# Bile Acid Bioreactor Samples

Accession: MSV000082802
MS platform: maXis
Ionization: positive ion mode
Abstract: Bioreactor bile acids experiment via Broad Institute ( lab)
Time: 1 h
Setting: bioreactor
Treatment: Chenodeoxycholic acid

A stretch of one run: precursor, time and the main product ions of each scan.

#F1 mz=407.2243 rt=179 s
peak|m/z (Th)|INTENSITY
1|159.0755|14.47
2|169.1350|9.38
3|180.1006|8.31
4|183.1496|72.61
5|187.0731|13.53
6|199.1060|18.95
7|211.1438|33.57
8|215.1364|20.23
9|217.1182|100.00
10|218.1200|14.75
11|244.1283|21.22
12|262.1395|12.32
13|268.1632|13.02
14|286.1382|15.23
15|294.1823|21.80
16|312.1946|19.47
17|313.1915|8.55
18|359.1892|10.27

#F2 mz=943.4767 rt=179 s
peak|m/z (Th)|INTENSITY
1|284.1204|23.49
2|369.2166|10.78
3|397.2068|59.47
4|398.2073|8.50
5|496.2780|46.78
6|497.2328|11.27
7|582.3248|11.46
8|593.2886|8.88
9|610.3253|20.96
10|625.3161|17.37
11|626.3230|7.83
12|709.3923|22.86
13|710.3950|8.59
14|730.3606|100.00
15|731.3652|39.33
16|732.3592|13.07
17|838.4319|12.17
18|943.4781|79.54

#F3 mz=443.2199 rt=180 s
peak|m/z (Th)|INTENSITY
1|110.0719|20.29
2|116.0705|53.08
3|173.0928|7.56
4|197.1300|17.10
5|200.1350|10.23
6|211.1429|8.81
7|213.1273|12.05
8|215.1025|7.90
9|215.1395|20.63
10|217.1180|100.00
11|218.1206|28.34
12|235.1145|7.28
13|244.1634|12.90
14|245.1315|10.57
15|268.1223|9.43
16|371.6898|11.93
17|377.1882|8.47
18|395.2036|8.64

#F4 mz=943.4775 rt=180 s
peak|m/z (Th)|INTENSITY
1|183.1481|9.41
2|215.1462|9.57
3|230.1132|24.00
4|284.1291|15.36
5|301.1464|8.80
6|359.1957|7.79
7|369.2122|9.80
8|397.2076|32.03
9|496.2738|16.20
10|498.2286|7.48
11|610.3260|19.37
12|625.3193|15.12
13|709.3939|16.66
14|710.3948|14.89
15|730.3602|100.00
16|731.3469|25.32
17|732.3732|23.61
18|943.4738|62.11

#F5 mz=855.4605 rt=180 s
peak|m/z (Th)|INTENSITY
1|214.1235|15.91
2|230.1127|49.54
3|284.1234|44.78
4|314.1753|17.40
5|369.2149|14.18
6|397.2112|28.03
7|496.2796|42.70
8|497.2830|14.34
9|610.3158|24.90
10|611.3158|13.85
11|625.3173|18.96
12|642.3434|90.92
13|643.3520|39.65
14|644.0074|100.00
15|709.3843|14.34
16|838.4217|15.91
17|839.4302|16.24
18|855.4498|37.77

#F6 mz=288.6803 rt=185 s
peak|m/z (Th)|INTENSITY
1|84.0819|4.80
2|86.0061|4.56
3|95.0608|5.62
4|110.0705|100.00
5|111.0755|10.25
6|116.0696|16.67
7|120.0835|4.31
8|132.0108|6.63
9|137.0811|4.68
10|138.0674|6.67
11|170.0630|9.97
12|178.1330|55.22
13|179.1331|5.04
14|198.0541|10.25
15|206.1298|5.53
16|223.1545|67.29
17|224.1560|9.11
18|251.1492|29.32

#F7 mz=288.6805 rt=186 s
peak|m/z (Th)|INTENSITY
1|95.0620|4.17
2|110.0718|100.00
3|111.0728|7.29
4|116.0699|14.59
5|123.0556|4.29
6|132.0103|5.73
7|132.0430|4.17
8|138.0623|3.77
9|140.1375|3.73
10|166.0585|5.17
11|178.1349|45.70
12|206.1287|5.49
13|223.1577|47.97
14|224.1570|3.49
15|233.1460|4.77
16|234.0872|3.69
17|251.1494|14.62
18|252.1495|3.29

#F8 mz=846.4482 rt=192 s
peak|m/z (Th)|INTENSITY
1|230.1132|100.00
2|231.1185|11.66
3|316.1844|8.09
4|329.1815|9.61
5|434.2350|10.24
6|464.2374|15.76
7|500.2490|7.76
8|527.2810|9.39
9|533.2986|24.00
10|534.2955|9.88
11|563.3040|48.34
12|564.3063|12.34
13|599.3268|16.58
14|600.3373|6.15
15|617.3378|6.91
16|792.4091|6.76
17|828.4267|6.18
18|846.4449|10.88

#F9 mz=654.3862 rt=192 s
peak|m/z (Th)|INTENSITY
1|147.0764|12.46
2|169.1344|13.18
3|183.1478|7.07
4|200.1381|18.43
5|211.1476|13.62
6|217.1336|20.31
7|229.1561|8.33
8|230.1139|19.49
9|244.1274|32.67
10|245.1127|77.29
11|263.1374|12.13
12|308.1968|7.60
13|313.1484|8.86
14|314.1729|9.86
15|330.1994|15.01
16|427.2527|100.00
17|428.2605|13.81
18|489.2350|9.14

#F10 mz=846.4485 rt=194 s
peak|m/z (Th)|INTENSITY
1|164.1104|9.07
2|203.1035|7.81
3|213.1626|8.28
4|217.1220|10.33
5|229.1551|13.01
6|230.1140|100.00
7|244.1257|8.44
8|314.1726|13.81
9|434.2365|13.88
10|464.2383|18.77
11|465.2395|14.59
12|472.1776|9.54
13|482.2445|7.73
14|500.2636|14.36
15|533.2953|19.32
16|534.2978|10.72
17|563.3076|30.59
18|599.3406|19.01

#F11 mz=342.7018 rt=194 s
peak|m/z (Th)|INTENSITY
1|86.0973|15.65
2|102.0550|8.87
3|129.1048|3.35
4|133.0624|8.44
5|183.1477|5.78
6|185.1665|17.08
7|197.1283|7.83
8|211.1461|3.84
9|213.0872|34.69
10|213.1583|5.47
11|214.0909|5.58
12|215.1383|69.53
13|216.1415|8.42
14|230.1137|23.79
15|243.1333|100.00
16|244.1416|11.40
17|260.1621|2.65
18|314.2097|2.47

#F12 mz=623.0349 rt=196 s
peak|m/z (Th)|INTENSITY
1|289.9411|5.27
2|331.9562|9.92
3|351.9586|6.64
4|353.9575|3.88
5|393.9704|16.08
6|413.9757|7.66
7|415.9714|11.06
8|455.9875|15.73
9|457.9788|4.91
10|475.9956|19.10
11|477.9892|31.83
12|540.0067|84.71
13|541.0078|9.21
14|558.0174|25.17
15|559.0159|4.31
16|623.0311|100.00

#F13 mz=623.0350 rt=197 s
peak|m/z (Th)|INTENSITY
1|229.1549|11.11
2|289.9453|4.52
3|331.9558|8.98
4|351.9600|7.97
5|353.9572|4.65
6|393.9703|16.20
7|413.9790|10.14
8|415.9732|15.29
9|455.9868|15.78
10|475.9929|17.89
11|477.9890|36.06
12|540.0067|89.52
13|541.0117|10.25
14|558.0162|29.97
15|623.0316|100.00

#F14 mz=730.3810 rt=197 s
peak|m/z (Th)|INTENSITY
1|217.1322|51.42
2|230.1131|18.80
3|244.1274|9.63
4|245.1162|100.00
5|246.1298|9.30
6|284.1235|35.86
7|285.1257|11.04
8|316.1559|21.51
9|358.2113|21.08
10|369.2118|13.28
11|392.1817|10.10
12|397.2053|20.67
13|398.2098|11.32
14|486.2708|38.38
15|489.2352|39.75
16|514.2891|54.05
17|515.2869|15.56
18|560.2665|9.44

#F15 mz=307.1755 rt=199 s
peak|m/z (Th)|INTENSITY
1|89.0514|5.14
2|100.0221|42.72
3|105.0006|6.71
4|105.0424|4.86
5|110.0767|6.43
6|146.0286|100.00
7|147.0291|18.07
8|148.0248|11.57
9|155.1156|7.35
10|165.1408|5.36
11|178.1217|9.36
12|182.0332|5.00
13|185.1152|7.57
14|193.0637|5.64
15|213.1314|5.50
16|231.0594|4.93
17|255.1324|4.86
18|256.1687|4.86

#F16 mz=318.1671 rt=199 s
peak|m/z (Th)|INTENSITY
1|112.0773|47.88
2|145.0690|45.07
3|155.0215|55.62
4|167.0241|42.26
5|169.0458|45.07
6|175.0971|41.55
7|182.0960|100.00
8|188.0651|44.36
9|193.1061|49.29
10|194.0742|47.19
11|202.0548|45.07
12|227.0877|54.93
13|242.1177|52.83
14|245.1429|44.36
15|260.1898|40.84
16|277.0952|81.69
17|281.0883|62.70
18|309.0967|42.97

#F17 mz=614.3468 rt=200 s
peak|m/z (Th)|INTENSITY
1|98.0262|3.55
2|118.0855|3.00
3|141.0992|3.41
4|157.1316|2.63
5|186.1180|2.68
6|199.0708|2.65
7|212.1038|3.00
8|213.0867|2.68
9|213.1267|3.00
10|216.1333|2.35
11|229.1545|7.77
12|230.1138|7.08
13|230.1595|4.43
14|240.1326|4.68
15|244.1300|2.44
16|244.1642|2.56
17|326.2122|4.89
18|614.3436|100.00

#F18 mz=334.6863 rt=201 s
peak|m/z (Th)|INTENSITY
1|86.0973|13.37
2|125.0690|12.94
3|141.1007|32.03
4|156.1010|31.40
5|166.0876|16.65
6|167.0821|36.52
7|183.1467|8.27
8|184.1055|25.98
9|195.0765|17.55
10|201.1243|100.00
11|202.1281|9.65
12|212.1034|44.70
13|229.1555|33.25
14|230.1566|8.75
15|239.1409|11.66
16|264.1378|10.71
17|267.1351|8.01
18|309.1448|19.03

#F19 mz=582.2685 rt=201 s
peak|m/z (Th)|INTENSITY
1|133.0599|9.70
2|169.1360|10.60
3|186.1243|26.66
4|197.1265|17.86
5|201.1219|14.31
6|213.0857|22.63
7|214.1185|14.94
8|215.1391|30.79
9|217.0800|16.37
10|229.1540|23.16
11|230.1147|100.00
12|231.1157|17.91
13|244.1249|17.97
14|272.1576|22.95
15|310.2111|10.28
16|367.2345|15.05
17|385.2479|11.71
18|534.2203|17.86

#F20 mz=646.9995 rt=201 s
peak|m/z (Th)|INTENSITY
1|120.0802|33.42
2|195.1115|15.55
3|212.1364|18.63
4|217.1348|17.36
5|229.1561|17.20
6|230.1134|90.19
7|266.1244|14.61
8|288.1914|14.70
9|323.1743|16.49
10|331.1610|26.12
11|340.1342|21.36
12|425.2206|15.93
13|428.2138|100.00
14|429.2174|21.33
15|447.2252|16.83
16|453.2101|14.05
17|644.2979|37.82
18|645.3259|51.12

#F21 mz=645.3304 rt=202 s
peak|m/z (Th)|INTENSITY
1|120.0799|30.40
2|183.1476|25.61
3|195.1142|40.77
4|217.0826|30.54
5|226.1200|30.08
6|229.1023|21.56
7|230.1159|23.19
8|235.1192|23.99
9|266.1243|49.68
10|278.1519|25.22
11|284.1360|23.46
12|296.1597|30.59
13|323.1709|23.91
14|331.1638|71.58
15|340.1317|55.81
16|363.1730|31.98
17|395.2299|26.66
18|428.2124|100.00

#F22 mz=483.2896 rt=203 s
peak|m/z (Th)|INTENSITY
1|101.0715|2.76
2|183.1511|7.10
3|185.0924|4.19
4|199.1031|3.76
5|211.1438|11.63
6|215.1391|100.00
7|216.1415|11.37
8|229.1523|4.24
9|230.1174|2.84
10|294.1799|2.88
11|308.1972|4.30
12|309.1985|3.40
13|312.1896|2.74
14|316.1867|3.21
15|391.2397|4.17
16|409.2387|5.51
17|421.2820|2.70
18|426.2632|2.67

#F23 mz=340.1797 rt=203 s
peak|m/z (Th)|INTENSITY
1|110.0683|60.11
2|116.0689|100.00
3|127.0882|55.96
4|135.0675|35.74
5|152.0905|47.66
6|175.0912|36.79
7|178.1370|35.74
8|181.0817|37.82
9|191.0875|36.28
10|196.1069|41.46
11|206.0991|36.79
12|212.1065|54.93
13|215.1380|39.38
14|225.0354|32.64
15|238.1073|33.67
16|251.0778|33.67
17|251.1532|50.78
18|337.6605|46.12

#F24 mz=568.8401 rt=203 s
peak|m/z (Th)|INTENSITY
1|129.1024|3.44
2|133.0601|1.99
3|213.0872|7.07
4|226.1182|4.24
5|228.1713|1.51
6|230.1133|100.00
7|231.1165|12.95
8|232.1183|1.55
9|243.1357|1.07
10|329.1827|2.71
11|339.2023|3.92
12|468.2458|7.70
13|469.2484|2.11
14|566.3664|1.16

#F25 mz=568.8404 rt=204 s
peak|m/z (Th)|INTENSITY
1|129.1030|3.04
2|133.0614|2.86
3|186.1226|1.17
4|213.0874|7.89
5|226.1185|5.44
6|228.1701|2.02
7|230.1136|100.00
8|231.1165|11.53
9|232.1192|1.17
10|329.1828|3.49
11|339.2024|5.39
12|340.2044|1.10
13|468.2458|9.44
14|469.2478|2.26
15|553.3364|1.38
16|567.3121|1.29

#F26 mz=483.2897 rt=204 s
peak|m/z (Th)|INTENSITY
1|84.0466|3.96
2|86.0950|3.79
3|169.1322|4.39
4|183.1493|13.05
5|211.1453|15.05
6|212.1030|3.36
7|215.1386|100.00
8|216.1421|11.63
9|230.1137|5.28
10|245.1149|3.03
11|284.1249|3.44
12|308.1976|10.44
13|312.1890|3.75
14|313.1491|4.77
15|316.1854|8.38
16|391.2365|3.50
17|409.2444|6.70
18|421.2788|4.37

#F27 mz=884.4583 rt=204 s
peak|m/z (Th)|INTENSITY
1|186.1216|6.56
2|217.1304|12.14
3|229.0986|8.53
4|229.1499|7.61
5|230.1153|26.37
6|244.1381|8.86
7|314.1702|7.54
8|331.1613|6.30
9|342.1884|10.04
10|472.2408|6.10
11|473.2368|7.94
12|516.2844|37.01
13|597.2734|7.94
14|668.3760|7.09
15|682.3498|12.01
16|710.3536|34.33
17|711.3599|9.71
18|884.4593|100.00

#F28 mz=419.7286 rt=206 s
peak|m/z (Th)|INTENSITY
1|127.0856|6.40
2|133.0605|9.80
3|138.1247|5.14
4|155.0813|54.93
5|183.1481|38.18
6|184.1521|8.14
7|213.0892|18.31
8|217.1339|26.00
9|218.1367|7.95
10|230.1142|100.00
11|231.1161|16.33
12|240.1713|13.59
13|245.1286|24.16
14|252.1318|27.66
15|337.2214|46.78
16|338.2344|4.89
17|365.2157|17.09
18|399.2006|13.40

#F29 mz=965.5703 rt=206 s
peak|m/z (Th)|INTENSITY
1|215.1391|7.42
2|230.1155|16.27
3|244.1348|5.49
4|341.1983|5.62
5|421.2717|9.81
6|428.2223|12.84
7|440.2418|6.00
8|522.3264|7.29
9|632.3744|6.33
10|643.3382|6.52
11|650.3839|8.91
12|730.3680|13.82
13|733.4220|10.00
14|751.4343|19.56
15|753.4288|7.23
16|755.4735|5.87
17|853.4843|5.23
18|965.5706|100.00

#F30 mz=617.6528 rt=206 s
peak|m/z (Th)|INTENSITY
1|120.0794|6.51
2|155.0828|7.22
3|183.1482|10.93
4|211.1436|24.29
5|217.1357|6.16
6|229.1533|6.24
7|230.1119|12.34
8|244.1294|14.22
9|278.1516|4.91
10|316.1867|100.00
11|317.1936|10.58
12|332.1449|9.64
13|341.1821|32.03
14|342.1897|6.45
15|399.1995|10.49
16|463.2596|5.82
17|484.3004|4.93
18|512.2871|5.33

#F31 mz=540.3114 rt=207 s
peak|m/z (Th)|INTENSITY
1|141.1021|2.84
2|155.1186|6.67
3|169.1322|2.56
4|183.1138|6.25
5|200.1391|65.82
6|201.1429|6.60
7|215.1387|100.00
8|216.1423|12.12
9|228.1355|14.14
10|230.1124|2.82
11|308.1958|8.48
12|316.1854|8.36
13|325.1898|2.53
14|357.2111|2.19
15|391.2363|3.02
16|409.2388|4.31
17|410.2430|2.13
18|537.3003|6.84

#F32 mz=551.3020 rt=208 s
peak|m/z (Th)|INTENSITY
1|141.1033|3.68
2|155.1142|5.05
3|183.1114|4.73
4|186.1234|2.75
5|200.1390|44.29
6|201.1342|3.50
7|215.1407|17.07
8|222.1234|5.40
9|228.1349|17.38
10|229.1544|22.86
11|244.1287|4.38
12|308.1936|4.20
13|325.1881|5.59
14|326.2070|100.00
15|327.2130|7.48
16|391.2333|3.16
17|437.7350|6.12
18|438.2477|4.39

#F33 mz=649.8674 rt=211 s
peak|m/z (Th)|INTENSITY
1|104.0511|9.63
2|116.0677|9.63
3|195.1100|11.64
4|217.0861|15.45
5|226.1164|14.44
6|229.1561|13.31
7|230.1160|95.51
8|231.1118|15.76
9|244.1310|33.84
10|266.1226|10.06
11|323.1747|18.25
12|324.1774|11.68
13|331.1643|24.85
14|395.2332|13.17
15|428.2122|100.00
16|429.2177|22.50
17|440.2483|13.48
18|629.2993|10.85

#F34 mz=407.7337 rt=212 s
peak|m/z (Th)|INTENSITY
1|114.0887|14.59
2|116.0692|10.56
3|136.0774|12.00
4|147.0762|23.56
5|169.1325|22.56
6|185.1648|10.99
7|197.1287|17.96
8|211.1396|14.44
9|213.1589|11.13
10|227.1061|25.15
11|227.1760|26.81
12|229.1558|10.13
13|234.1283|11.57
14|244.1284|100.00
15|245.1290|16.59
16|255.1692|36.91
17|291.1726|12.35
18|352.2250|11.78

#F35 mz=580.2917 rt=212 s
peak|m/z (Th)|INTENSITY
1|86.0976|13.02
2|141.1009|10.04
3|171.1472|20.78
4|186.1239|100.00
5|187.1055|13.72
6|187.1301|11.69
7|199.1444|10.86
8|214.1172|22.56
9|215.1402|14.99
10|227.1052|8.45
11|229.1553|9.21
12|230.1138|17.35
13|245.1137|15.88
14|312.1512|11.69
15|326.2049|11.05
16|473.2054|8.45
17|478.2633|8.83
18|478.7607|9.91

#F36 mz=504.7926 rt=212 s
peak|m/z (Th)|INTENSITY
1|101.0710|2.81
2|133.0598|4.73
3|169.1342|3.85
4|197.1284|5.98
5|198.1261|2.22
6|213.0865|16.47
7|215.1385|9.31
8|216.1454|2.19
9|226.1190|14.04
10|227.1197|2.69
11|230.1135|100.00
12|231.1161|13.61
13|243.1352|3.17
14|325.1850|7.73
15|339.2018|8.14
16|438.2687|6.38
17|468.2465|17.02
18|469.2502|2.83

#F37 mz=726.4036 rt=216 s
peak|m/z (Th)|INTENSITY
1|185.1690|7.24
2|186.1231|11.30
3|213.0866|7.29
4|215.1416|10.84
5|227.1024|8.27
6|229.1554|12.79
7|230.1145|59.23
8|239.1759|12.94
9|244.1284|100.00
10|244.1666|8.17
11|245.1301|12.54
12|257.1813|8.42
13|268.1779|6.98
14|285.1428|42.43
15|364.2264|13.87
16|398.2263|13.96
17|440.2531|7.24
18|451.2927|7.04

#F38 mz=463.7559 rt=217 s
peak|m/z (Th)|INTENSITY
1|84.0473|6.10
2|120.0793|11.63
3|169.1347|13.26
4|181.0949|6.10
5|195.1109|6.02
6|197.1282|15.54
7|198.1319|6.02
8|217.1312|22.05
9|227.1006|7.97
10|245.1145|100.00
11|246.1138|14.20
12|294.1841|7.24
13|342.1795|14.32
14|358.2112|6.99
15|359.2170|6.63
16|427.2715|14.11
17|441.2452|10.86
18|455.2625|17.53

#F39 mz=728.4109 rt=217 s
peak|m/z (Th)|INTENSITY
1|186.1201|9.28
2|211.1512|7.61
3|215.1368|14.47
4|224.1173|8.20
5|226.1180|20.15
6|229.1530|26.00
7|230.1163|30.35
8|244.1310|21.40
9|244.1653|18.73
10|285.1427|17.55
11|326.1980|9.03
12|331.1771|11.21
13|370.0827|7.53
14|398.2324|10.37
15|428.2118|14.05
16|472.2697|8.03
17|615.3248|8.20
18|728.4088|100.00

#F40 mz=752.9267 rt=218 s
peak|m/z (Th)|INTENSITY
1|215.1389|100.00
2|216.1431|13.04
3|226.1171|9.92
4|230.1146|11.38
5|263.1362|18.12
6|316.1860|16.28
7|344.1802|16.75
8|453.2472|19.36
9|489.2343|31.27
10|490.2351|11.16
11|588.2992|9.50
12|635.3533|21.34
13|636.3392|15.11
14|638.3459|13.57
15|653.3610|77.20
16|654.3632|28.88
17|655.3655|7.45
18|751.3691|79.05

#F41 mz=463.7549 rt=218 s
peak|m/z (Th)|INTENSITY
1|86.0953|4.84
2|101.0692|7.29
3|120.0805|16.82
4|169.1342|8.39
5|183.1474|5.56
6|197.1304|16.72
7|199.1086|8.15
8|217.1328|14.48
9|227.1126|5.11
10|245.1131|100.00
11|246.1149|14.06
12|330.2186|5.94
13|342.1812|11.05
14|343.1942|5.87
15|358.2120|9.74
16|427.2682|6.84
17|441.2536|5.91
18|455.2703|12.95

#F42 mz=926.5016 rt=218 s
peak|m/z (Th)|INTENSITY
1|197.1306|16.93
2|204.0800|10.02
3|214.1191|9.50
4|215.1418|7.94
5|341.1816|24.35
6|341.2275|7.87
7|355.1606|8.17
8|373.1696|7.13
9|441.2479|8.17
10|486.2788|8.91
11|554.3345|20.50
12|555.3444|8.69
13|682.3932|62.30
14|683.3934|17.66
15|684.3945|9.80
16|730.3798|8.39
17|827.4264|12.70
18|926.4943|100.00

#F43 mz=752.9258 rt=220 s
peak|m/z (Th)|INTENSITY
1|215.1380|100.00
2|216.1419|14.00
3|230.1135|6.78
4|316.1864|17.20
5|340.1570|10.13
6|344.1800|11.45
7|453.2440|21.31
8|489.2323|14.87
9|540.2750|7.21
10|545.2933|7.39
11|588.3035|11.32
12|635.3511|21.03
13|636.3436|14.84
14|638.3466|10.85
15|653.3628|92.77
16|654.3648|36.55
17|689.4355|15.04
18|751.3651|48.46

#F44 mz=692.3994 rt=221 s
peak|m/z (Th)|INTENSITY
1|155.0803|14.77
2|169.1330|10.14
3|209.0922|15.73
4|215.1398|100.00
5|216.1430|8.35
6|223.1586|10.50
7|229.1545|42.99
8|244.1278|34.55
9|245.1323|7.67
10|251.1521|18.38
11|272.1604|37.23
12|280.1660|22.02
13|308.1622|10.50
14|385.2443|7.78
15|393.2514|24.10
16|421.2432|12.24
17|439.2910|10.28
18|478.2683|22.55

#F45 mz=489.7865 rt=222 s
peak|m/z (Th)|INTENSITY
1|116.0695|18.13
2|173.1276|44.56
3|195.1146|9.34
4|201.1239|13.98
5|215.1452|8.69
6|217.1300|7.10
7|226.1190|34.84
8|229.1535|100.00
9|230.1121|9.61
10|230.1548|18.57
11|244.1316|11.47
12|326.2074|95.12
13|327.2094|16.93
14|340.1635|44.78
15|341.1627|8.58
16|425.2503|24.63
17|453.2481|28.83
18|454.2490|12.83

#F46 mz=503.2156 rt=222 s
peak|m/z (Th)|INTENSITY
1|130.0648|7.86
2|146.0593|3.65
3|156.0851|5.16
4|159.0888|3.38
5|173.1258|4.16
6|183.0911|27.44
7|183.1470|5.94
8|184.0753|72.71
9|185.0799|5.94
10|188.0709|11.86
11|199.1066|5.74
12|213.0877|3.94
13|226.1177|3.99
14|229.0967|100.00
15|230.1031|17.11
16|233.1298|4.59
17|257.0909|6.47
18|283.1444|3.12

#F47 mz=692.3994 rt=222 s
peak|m/z (Th)|INTENSITY
1|155.0801|14.95
2|169.1346|19.75
3|183.1526|18.35
4|211.1455|23.36
5|215.1391|100.00
6|223.1556|17.65
7|229.1558|79.64
8|244.1280|70.65
9|245.1313|24.18
10|251.1497|33.35
11|272.1573|48.56
12|280.1661|16.63
13|308.1623|13.98
14|385.2459|19.21
15|393.2485|17.54
16|439.2913|16.14
17|478.2669|25.32
18|689.4355|14.36

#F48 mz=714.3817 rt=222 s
peak|m/z (Th)|INTENSITY
1|187.1033|5.48
2|188.1065|3.98
3|199.1120|3.89
4|215.1384|5.57
5|217.1139|4.55
6|229.1566|11.36
7|230.1143|6.14
8|243.1364|4.02
9|244.1317|5.44
10|245.1306|3.93
11|263.1361|4.15
12|282.1412|3.85
13|326.2002|4.02
14|340.1507|5.44
15|387.1818|4.06
16|401.2034|7.20
17|615.3171|11.76
18|714.3781|100.00

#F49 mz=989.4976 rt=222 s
peak|m/z (Th)|INTENSITY
1|212.1038|5.23
2|213.1196|5.59
3|229.1538|22.18
4|230.1178|14.92
5|230.1610|4.99
6|244.1376|5.41
7|428.2153|8.50
8|429.2077|6.18
9|437.1742|5.71
10|438.1683|5.41
11|440.2508|100.00
12|441.2510|34.59
13|478.2671|6.01
14|530.2934|14.33
15|550.2595|8.92
16|761.3515|5.77
17|987.5800|5.11
18|989.4998|38.35

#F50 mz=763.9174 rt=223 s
peak|m/z (Th)|INTENSITY
1|213.1244|16.54
2|215.1381|100.00
3|216.1410|15.54
4|229.1574|36.99
5|230.1093|22.58
6|316.1860|18.37
7|341.1876|14.32
8|344.1827|15.70
9|345.1794|20.68
10|453.2479|17.69
11|530.2994|20.52
12|590.3077|15.93
13|635.3510|12.10
14|653.3621|41.50
15|654.3599|20.98
16|655.3608|10.87
17|663.8563|10.64
18|760.4077|28.71

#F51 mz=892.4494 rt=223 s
peak|m/z (Th)|INTENSITY
1|213.1217|4.90
2|215.1385|8.73
3|229.1559|8.23
4|230.1179|9.30
5|245.1143|6.66
6|314.1698|6.60
7|323.1657|12.94
8|331.1537|7.29
9|428.2131|100.00
10|429.2132|31.23
11|530.2953|29.52
12|531.2918|5.09
13|575.2827|8.73
14|576.2764|9.30
15|585.2496|5.28
16|684.3398|20.79
17|706.3338|5.78
18|889.4529|5.47

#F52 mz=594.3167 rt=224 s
peak|m/z (Th)|INTENSITY
1|136.0732|8.17
2|215.1388|25.17
3|228.1292|6.60
4|229.1519|6.90
5|230.1170|10.78
6|244.1199|6.05
7|244.1568|7.10
8|245.1147|100.00
9|246.1173|12.48
10|317.1423|9.01
11|318.1287|6.47
12|326.2130|5.46
13|342.1818|7.15
14|455.2619|9.39
15|472.2938|5.54
16|583.3200|14.47
17|584.3270|11.29
18|585.3389|5.50

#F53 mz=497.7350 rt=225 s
peak|m/z (Th)|INTENSITY
1|116.0699|100.00
2|117.0753|9.43
3|136.0749|57.71
4|185.0550|13.44
5|211.1429|15.55
6|226.1179|10.21
7|230.1110|11.07
8|233.1277|40.50
9|244.0960|10.70
10|248.0872|15.52
11|261.1246|21.35
12|279.1346|11.52
13|331.1236|8.21
14|341.1155|8.25
15|358.1343|16.25
16|359.1237|14.78
17|443.1548|10.61
18|461.1776|9.31

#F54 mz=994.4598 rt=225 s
peak|m/z (Th)|INTENSITY
1|229.1528|6.62
2|233.1305|8.00
3|261.1246|47.68
4|279.1306|8.73
5|376.1866|100.00
6|377.1903|20.17
7|489.2673|15.23
8|505.2037|12.42
9|506.1947|12.90
10|591.2740|10.05
11|601.2684|7.04
12|618.2866|36.38
13|619.2742|68.16
14|620.2795|19.60
15|878.4095|6.82
16|879.4002|13.60
17|880.3954|7.49
18|994.4596|43.48

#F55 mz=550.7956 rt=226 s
peak|m/z (Th)|INTENSITY
1|133.0601|2.70
2|136.0767|11.98
3|155.0809|3.72
4|183.1490|4.68
5|213.0871|10.02
6|217.1322|5.20
7|230.1133|100.00
8|231.1159|13.29
9|235.1440|13.44
10|245.1281|4.74
11|252.1319|5.40
12|263.1389|7.58
13|337.2231|19.53
14|338.2259|3.81
15|360.1909|2.38
16|365.2182|16.77
17|366.2201|2.97
18|399.2040|3.53

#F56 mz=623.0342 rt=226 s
peak|m/z (Th)|INTENSITY
1|217.1322|6.07
2|229.1522|8.76
3|289.9447|5.78
4|290.9276|4.74
5|331.9542|16.00
6|333.9467|6.29
7|351.9612|6.95
8|393.9695|16.31
9|413.9792|9.50
10|415.9708|15.24
11|455.9880|22.55
12|457.9791|6.12
13|475.9915|25.43
14|477.9891|34.06
15|540.0059|100.00
16|541.0104|11.39
17|558.0169|34.95
18|623.0314|86.84

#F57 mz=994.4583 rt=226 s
peak|m/z (Th)|INTENSITY
1|230.1086|7.98
2|233.1264|11.68
3|261.1232|33.47
4|359.1136|11.12
5|376.1873|100.00
6|377.1846|7.71
7|489.2215|7.79
8|489.2715|15.27
9|505.1978|16.55
10|506.1947|15.58
11|591.2922|8.46
12|601.2520|7.75
13|618.2812|15.69
14|619.2681|38.04
15|620.2772|10.74
16|879.3806|6.96
17|880.3828|8.91
18|994.4596|25.12

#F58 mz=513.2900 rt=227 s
peak|m/z (Th)|INTENSITY
1|120.0815|4.83
2|171.1495|15.08
3|172.1519|2.99
4|195.1146|3.72
5|199.1452|11.82
6|217.1336|7.31
7|227.1014|5.55
8|245.1131|100.00
9|246.1168|14.25
10|342.1829|12.83
11|343.1857|3.77
12|355.1595|3.49
13|358.2100|3.75
14|427.2686|3.23
15|455.2622|14.59
16|456.2698|5.09
17|472.2942|6.39
18|486.2699|2.92

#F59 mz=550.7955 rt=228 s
peak|m/z (Th)|INTENSITY
1|133.0605|2.47
2|136.0749|10.42
3|155.0818|4.02
4|183.1497|6.75
5|213.0866|10.46
6|217.1333|5.71
7|230.1137|100.00
8|231.1165|12.11
9|235.1435|15.05
10|245.1282|6.27
11|252.1336|3.85
12|263.1383|6.92
13|337.2223|20.81
14|338.2246|4.41
15|360.1919|4.57
16|365.2177|19.91
17|366.2221|3.06
18|399.2013|5.58

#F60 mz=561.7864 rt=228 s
peak|m/z (Th)|INTENSITY
1|136.0772|45.36
2|155.0824|6.61
3|199.1438|7.47
4|217.1308|40.43
5|230.1138|100.00
6|231.1161|15.15
7|235.1434|64.94
8|236.1513|12.98
9|244.1328|12.32
10|245.1258|30.79
11|246.1356|6.98
12|263.1372|26.88
13|337.2251|8.46
14|346.1606|8.54
15|360.1910|11.29
16|365.2161|17.98
17|431.2320|8.66
18|455.2598|6.20

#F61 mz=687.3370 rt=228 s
peak|m/z (Th)|INTENSITY
1|183.1474|4.01
2|184.1087|3.73
3|212.1025|12.35
4|213.1226|11.66
5|217.0824|15.30
6|229.1539|100.00
7|230.1177|7.35
8|230.1551|18.02
9|244.1296|5.34
10|245.1157|3.17
11|288.1188|6.40
12|309.1451|3.73
13|341.1804|5.17
14|343.1974|4.50
15|440.2497|28.12
16|441.2537|11.42
17|601.2636|3.27
18|619.2637|5.13

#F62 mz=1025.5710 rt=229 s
peak|m/z (Th)|INTENSITY
1|245.1130|2.75
2|342.1806|3.59
3|356.1451|2.37
4|373.1710|7.33
5|455.2635|4.10
6|540.3180|2.15
7|583.3222|17.81
8|584.3234|6.36
9|653.4011|8.16
10|654.4077|2.55
11|682.3934|2.25
12|781.4586|47.49
13|782.4623|22.01
14|783.4622|5.63
15|827.4286|86.23
16|828.4306|40.33
17|829.4362|10.52
18|1025.5646|100.00

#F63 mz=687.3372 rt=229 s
peak|m/z (Th)|INTENSITY
1|183.1503|2.57
2|212.1040|12.96
3|217.0817|13.96
4|229.1543|100.00
5|230.1583|11.44
6|260.1245|2.08
7|288.1196|9.06
8|309.1436|3.37
9|343.1980|5.32
10|423.2245|3.00
11|440.2493|28.10
12|441.2531|8.18
13|534.2216|4.58
14|553.3290|2.05
15|601.2628|2.92
16|602.2585|2.41
17|619.2728|3.78
18|647.3049|3.74

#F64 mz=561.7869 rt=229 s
peak|m/z (Th)|INTENSITY
1|133.0586|13.71
2|136.0774|68.16
3|217.1354|72.66
4|218.1381|8.70
5|230.1138|89.99
6|235.1450|100.00
7|236.1447|10.39
8|245.1283|54.15
9|246.1300|13.59
10|263.1378|40.33
11|264.1426|9.54
12|337.2202|23.67
13|338.2229|9.18
14|361.1995|13.10
15|365.2170|24.45
16|366.2206|9.24
17|431.2149|10.39
18|460.7292|9.36

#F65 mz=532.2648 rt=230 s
peak|m/z (Th)|INTENSITY
1|81.0455|6.37
2|127.0854|6.22
3|136.0780|6.07
4|155.0827|16.38
5|171.1474|8.12
6|183.1507|11.93
7|186.1218|7.90
8|187.1044|8.26
9|199.1435|8.04
10|219.1372|10.39
11|229.1552|100.00
12|230.1574|8.12
13|231.1617|7.75
14|244.1287|9.29
15|303.1549|7.03
16|370.2060|7.10
17|397.2169|6.37
18|532.2590|13.10

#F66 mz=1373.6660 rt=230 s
peak|m/z (Th)|INTENSITY
1|396.1904|4.40
2|440.2493|22.81
3|441.2538|9.11
4|554.3305|6.35
5|706.1228|4.34
6|755.4039|4.78
7|821.3252|4.90
8|852.5015|4.09
9|884.4141|3.77
10|934.4059|17.22
11|935.4211|4.09
12|936.4229|4.78
13|1025.5505|4.65
14|1147.5117|3.96
15|1373.6656|100.00

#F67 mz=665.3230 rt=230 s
peak|m/z (Th)|INTENSITY
1|136.0737|7.68
2|186.1279|7.03
3|201.0922|6.81
4|202.1026|6.73
5|203.1003|15.43
6|212.0967|7.60
7|229.1545|100.00
8|230.1120|15.58
9|230.1567|17.11
10|245.1254|10.17
11|326.2009|30.49
12|369.1274|8.41
13|383.2299|6.73
14|439.2807|9.22
15|440.2460|19.97
16|441.2409|13.32
17|663.3182|19.31
18|665.3220|8.26

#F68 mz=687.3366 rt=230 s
peak|m/z (Th)|INTENSITY
1|183.1483|2.03
2|189.0885|1.79
3|212.1028|16.86
4|217.0815|12.55
5|229.1543|100.00
6|230.1576|11.00
7|288.1186|10.35
8|309.1464|2.83
9|343.1974|5.43
10|423.2247|2.84
11|440.2506|31.59
12|441.2539|9.86
13|534.2207|4.64
14|535.2239|1.93
15|553.3304|3.44
16|601.2646|2.16
17|619.2698|4.71
18|647.3033|4.25

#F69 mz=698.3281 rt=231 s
peak|m/z (Th)|INTENSITY
1|183.1449|5.18
2|212.1051|15.61
3|217.0833|37.48
4|218.0879|5.42
5|229.1548|100.00
6|230.1157|5.49
7|230.1575|24.82
8|260.1305|4.84
9|288.1180|18.52
10|326.2056|7.50
11|365.1757|6.96
12|428.2121|5.11
13|440.2529|40.67
14|441.2484|5.90
15|462.2343|7.43
16|590.8016|6.65
17|619.2766|5.56
18|698.3272|7.84

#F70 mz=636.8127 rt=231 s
peak|m/z (Th)|INTENSITY
1|159.0766|5.58
2|169.1346|5.77
3|187.0667|5.77
4|197.1279|8.89
5|212.0988|6.50
6|213.1161|3.89
7|213.1557|5.56
8|229.1552|100.00
9|230.1130|6.12
10|230.1602|11.35
11|244.1277|3.78
12|245.1151|4.83
13|310.2115|13.09
14|312.1917|4.08
15|409.2790|9.97
16|425.2762|7.60
17|440.2467|13.77
18|441.2506|4.13

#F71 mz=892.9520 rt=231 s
peak|m/z (Th)|INTENSITY
1|217.1159|5.59
2|227.1724|4.76
3|229.1534|9.17
4|230.1147|8.99
5|244.1366|6.13
6|323.1758|15.06
7|325.1805|4.76
8|331.1577|4.58
9|333.1351|4.46
10|428.2133|100.00
11|429.2157|33.45
12|440.2464|4.46
13|575.2775|8.33
14|644.3060|5.47
15|684.3272|9.05
16|874.6776|4.64
17|888.4247|4.88
18|890.4636|6.43

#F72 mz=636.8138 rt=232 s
peak|m/z (Th)|INTENSITY
1|159.0745|7.14
2|169.1342|18.32
3|183.1501|8.49
4|185.1632|7.89
5|197.1289|14.61
6|212.1027|14.10
7|213.1252|18.84
8|215.1356|5.94
9|229.1537|100.00
10|230.1144|6.45
11|230.1587|18.92
12|245.1085|6.82
13|263.1347|9.23
14|310.2084|12.15
15|312.1908|7.05
16|409.2760|16.75
17|425.2756|16.83
18|440.2484|12.81

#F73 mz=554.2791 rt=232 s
peak|m/z (Th)|INTENSITY
1|116.0712|12.32
2|136.0759|15.32
3|137.0811|7.64
4|183.1499|15.20
5|211.1420|4.42
6|213.0874|7.07
7|217.1324|9.69
8|230.1136|100.00
9|231.1158|20.25
10|235.1447|7.97
11|261.1254|4.30
12|263.1379|8.56
13|337.2232|23.12
14|338.2237|9.64
15|339.2318|4.54
16|365.2168|17.54
17|366.2168|10.30
18|399.2071|8.11

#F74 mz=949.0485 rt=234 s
peak|m/z (Th)|INTENSITY
1|213.1245|100.00
2|214.1245|16.28
3|229.1560|7.61
4|230.1126|14.49
5|312.1943|5.40
6|326.0927|5.15
7|366.1335|4.99
8|440.2428|4.99
9|527.2787|7.28
10|552.1577|5.08
11|635.3514|6.87
12|653.3572|24.88
13|654.3579|8.67
14|662.7949|5.89
15|821.8057|5.40
16|944.4385|4.91
17|946.5024|5.15
18|946.6652|5.32
